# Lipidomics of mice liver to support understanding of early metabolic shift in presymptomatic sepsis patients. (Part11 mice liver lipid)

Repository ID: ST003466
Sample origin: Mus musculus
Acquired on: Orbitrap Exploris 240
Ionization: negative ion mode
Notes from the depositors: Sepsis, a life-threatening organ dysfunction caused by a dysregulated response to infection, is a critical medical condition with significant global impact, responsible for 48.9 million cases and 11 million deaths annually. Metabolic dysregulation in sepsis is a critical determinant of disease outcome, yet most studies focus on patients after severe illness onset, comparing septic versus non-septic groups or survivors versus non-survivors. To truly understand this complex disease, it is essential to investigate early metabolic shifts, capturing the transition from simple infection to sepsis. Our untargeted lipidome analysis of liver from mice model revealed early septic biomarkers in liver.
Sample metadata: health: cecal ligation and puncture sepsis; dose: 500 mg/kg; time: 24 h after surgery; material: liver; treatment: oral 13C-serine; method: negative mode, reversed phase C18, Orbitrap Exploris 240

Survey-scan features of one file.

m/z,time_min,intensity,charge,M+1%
256.955,13.70,3.1e5,-,-
1213.157,13.70,2.4e5,-,-
1283.096,13.70,2.2e5,1,53
607.328,13.70,1.6e5,1,53
683.528,13.71,3.3e5,1,45
493.242,13.71,3.1e5,1,29
1370.152,13.71,2.7e5,1,72
346.018,13.71,1.4e5,-,-
210.950,13.72,3.4e5,-,-
1295.112,13.72,1.6e5,-,-
1065.223,13.73,7.0e5,1,99
1205.061,13.73,3.6e5,1,107
1251.068,13.73,2.8e5,1,80
1296.111,13.73,2.3e5,1,97
1440.074,13.73,1.7e5,1,106
231.932,13.73,1.5e5,-,-
1391.290,13.74,1.4e5,1,107
297.153,13.74,1.3e5,-,-
861.183,13.76,5.4e5,1,74
964.211,13.76,5.2e5,-,-
1189.228,13.76,3.1e5,1,77
661.110,13.76,2.9e5,-,-
1163.204,13.76,2.7e5,1,82
662.109,13.76,2.3e5,1,60
1086.218,13.76,1.7e5,-,-
294.885,13.76,1.4e5,-,-
790.145,13.76,1.2e5,-,-
521.083,13.77,5.4e5,1,42
977.231,13.77,5.0e5,1,89
1180.203,13.77,4.7e5,-,-
709.542,13.77,3.8e5,1,61
1428.119,13.77,3.4e5,-,-
1430.118,13.77,3.3e5,1,78
1072.166,13.77,2.9e5,-,-
1174.199,13.77,2.8e5,-,-
372.901,13.77,2.0e5,-,-
1101.269,13.77,1.9e5,-,-
1305.210,13.77,1.7e5,-,-
436.877,13.77,1.7e5,-,-
1324.309,13.77,1.4e5,1,78
1085.218,13.77,1.4e5,-,-
1027.244,13.77,1.3e5,-,-
462.879,13.77,1.3e5,-,-
1363.181,13.77,1.3e5,-,-
1191.098,13.78,2.9e5,1,99
1255.110,13.78,2.8e5,1,62
781.504,13.78,2.7e5,1,52
368.889,13.78,2.1e5,-,-
1338.067,13.78,2.1e5,1,130
1380.222,13.78,2.1e5,1,111
294.953,13.78,1.5e5,-,-
362.941,13.78,1.4e5,-,-
1337.067,13.78,1.2e5,-,-
492.898,13.78,1.2e5,-,-
950.164,13.79,8.6e5,1,85
949.163,13.79,8.6e5,-,-
877.124,13.79,3.7e5,1,86
1077.189,13.79,2.6e5,1,67
1254.116,13.79,1.8e5,-,-
235.926,13.79,1.5e5,-,-
430.860,13.79,1.2e5,-,-
1040.215,13.80,5.8e5,1,86
1039.216,13.80,5.1e5,-,-
772.586,13.80,4.4e5,1,53
1075.188,13.80,2.1e5,1,105
654.560,13.81,9.8e5,-,-
655.563,13.81,9.4e5,-,-
656.563,13.81,6.5e5,1,41
732.576,13.81,3.4e5,-,-
1325.106,13.81,2.8e5,1,68
341.049,13.81,2.0e5,-,-
1323.107,13.81,1.9e5,1,111
628.544,13.82,7.6e5,1,51
706.560,13.82,2.0e5,-,-
1145.094,13.83,7.3e5,1,95
844.643,13.83,7.1e5,1,54
1101.253,13.83,5.9e5,1,90
567.088,13.83,5.3e5,-,-
1173.224,13.83,5.1e5,-,-
1379.108,13.83,4.4e5,1,107
1114.228,13.83,4.1e5,-,-
859.688,13.83,3.2e5,1,58
299.002,13.83,2.8e5,-,-
462.116,13.83,2.6e5,-,-
1125.209,13.83,2.4e5,1,108
880.141,13.83,2.3e5,-,-
806.103,13.83,1.9e5,-,-
1123.233,13.83,1.7e5,-,-
1320.142,13.83,1.6e5,1,80
1302.208,13.83,1.3e5,-,-
878.144,13.84,7.7e5,-,-
922.660,13.84,4.5e5,1,58
461.116,13.84,4.3e5,-,-
804.106,13.84,3.6e5,-,-
1180.184,13.84,2.8e5,-,-
1162.227,13.84,2.5e5,-,-
1055.046,13.84,2.2e5,1,93
894.156,13.84,2.2e5,-,-
895.153,13.84,2.1e5,1,55
871.661,13.84,2.0e5,-,-
377.273,13.84,1.6e5,-,-
990.648,13.84,1.6e5,-,-
1246.146,13.84,1.3e5,1,85
1248.220,13.86,5.3e5,1,119
818.628,13.86,4.1e5,1,51
1414.159,13.86,1.4e5,1,90
1474.125,13.86,1.3e5,1,93
1247.222,13.87,3.9e5,-,-
896.643,13.87,3.5e5,1,57
1382.217,13.87,1.5e5,1,80
232.915,13.87,1.5e5,-,-
1279.297,13.87,1.2e5,1,71
1270.226,13.88,1.8e5,-,-
1186.182,13.88,1.7e5,1,82
1306.210,13.88,1.3e5,-,-
758.591,13.89,5.8e5,1,62
703.581,13.89,3.9e5,-,-
1303.211,13.89,2.4e5,1,80
654.559,13.91,7.6e5,-,-
1263.139,13.91,4.8e5,1,112
1329.173,13.91,4.5e5,1,83
1338.194,13.91,4.4e5,-,-
1038.236,13.92,9.9e5,1,79
242.943,13.92,9.9e5,-,-
299.044,13.92,9.8e5,-,-
203.074,13.92,9.7e5,-,-
1261.286,13.92,9.3e5,1,92
789.144,13.92,8.8e5,-,-
1037.234,13.92,7.7e5,-,-
803.105,13.92,5.5e5,-,-
1011.201,13.92,4.6e5,-,-
805.104,13.92,4.1e5,-,-
227.495,13.92,3.6e5,-,-
893.155,13.92,3.1e5,-,-
201.071,13.93,7.9e5,-,-
1260.285,13.93,6.8e5,-,-
936.113,13.93,6.2e5,1,90
1429.117,13.93,5.6e5,-,-
1013.200,13.93,5.5e5,1,48
1361.291,13.93,5.4e5,1,80
1012.200,13.93,4.9e5,-,-
1348.218,13.93,4.5e5,-,-
1281.290,13.93,3.8e5,-,-
325.184,13.93,3.4e5,-,-
226.966,13.93,3.3e5,-,-
1272.303,13.93,3.2e5,-,-
1368.254,13.93,3.1e5,-,-
504.865,13.93,2.9e5,-,-
1268.137,13.93,2.7e5,-,-
521.083,13.94,1.1e6,1,55
1103.252,13.94,8.5e5,1,44
935.111,13.94,5.2e5,-,-
1162.162,13.94,5.1e5,-,-
1101.258,13.94,5.1e5,1,98
913.662,13.94,5.0e5,-,-
1326.186,13.94,4.4e5,1,123
1283.288,13.94,4.1e5,-,-
440.889,13.94,3.7e5,-,-
1336.196,13.94,3.4e5,1,110
1339.193,13.94,3.2e5,-,-
1100.270,13.94,2.2e5,-,-
981.651,13.95,4.0e5,-,-
1205.069,13.95,2.1e5,-,-
1180.176,13.96,5.1e5,1,57
1367.153,13.96,3.6e5,-,-
1277.102,13.97,1.0e6,1,124
1269.225,13.97,3.5e5,-,-
372.901,13.97,2.0e5,-,-
1284.097,13.97,1.5e5,-,-
951.164,13.97,1.4e5,-,-
1196.149,13.98,2.3e5,1,68
1303.212,13.98,2.1e5,1,97
1406.128,13.98,1.3e5,-,-
1325.108,13.98,1.3e5,-,-
1194.153,14.00,2.6e5,-,-
1381.220,14.00,2.0e5,1,64
1181.177,14.00,1.9e5,-,-
1193.154,14.00,1.5e5,-,-
297.153,14.01,1.5e5,-,-
996.078,14.02,2.9e5,-,-
1320.145,14.02,1.9e5,1,114
507.121,14.03,1.0e6,1,42
1121.241,14.03,4.3e5,1,67
1233.262,14.03,4.1e5,-,-
997.076,14.03,3.1e5,1,68
637.589,14.03,1.5e5,-,-
1319.143,14.03,1.4e5,-,-
1125.208,14.04,8.4e5,1,97
1234.259,14.04,5.3e5,1,101
1114.228,14.04,4.2e5,-,-
1144.132,14.04,1.9e5,1,67
1215.229,14.04,1.8e5,1,82
259.934,14.04,1.2e5,-,-
249.978,14.05,1.6e5,-,-
789.144,14.06,8.9e5,1,67
1206.263,14.06,6.7e5,1,114
1205.262,14.06,5.5e5,-,-
256.955,14.06,2.2e5,-,-
1242.246,14.06,1.4e5,-,-
1371.162,14.09,2.9e5,-,-
